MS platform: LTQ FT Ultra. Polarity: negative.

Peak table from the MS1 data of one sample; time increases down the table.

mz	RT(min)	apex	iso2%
221.031	0.35	2.4e3	-
650.868	0.35	1.3e3	-
112.986	0.48	1.4e3	-
221.027	0.52	2.5e3	-
271.900	1.12	6.1e3	-
180.900	1.12	6.1e3	-
270.898	1.12	4.7e3	-
792.793	1.15	5.3e3	-
269.899	1.15	3.7e3	-
584.885	1.18	5.0e3	-
190.727	1.20	4.7e3	-
666.889	1.23	6.4e3	-
777.866	1.23	4.5e3	-
597.387	1.26	6.0e3	-
672.508	1.26	5.9e3	-
920.806	1.26	4.5e3	-
738.852	1.26	4.0e3	-
213.249	1.26	3.5e3	-
213.247	1.26	3.4e3	-
213.244	1.26	3.1e3	-
134.575	1.30	6.3e3	-
120.977	1.30	6.2e3	-
368.962	1.30	4.8e3	-
384.941	1.30	4.5e3	-
625.865	1.33	6.5e3	-
800.802	1.33	6.3e3	-
670.866	1.33	5.6e3	-
210.950	1.46	6.5e3	-
228.960	1.46	3.6e3	-
256.955	1.46	2.2e3	-
424.856	1.50	5.4e3	-
182.955	1.50	4.3e3	-
272.883	1.50	3.5e3	-
184.950	1.50	3.3e3	-
278.930	1.53	6.4e3	-
275.881	1.53	6.4e3	-
700.802	1.53	6.4e3	-
346.879	1.53	6.3e3	-
214.927	1.53	5.2e3	-
208.935	1.53	4.9e3	-
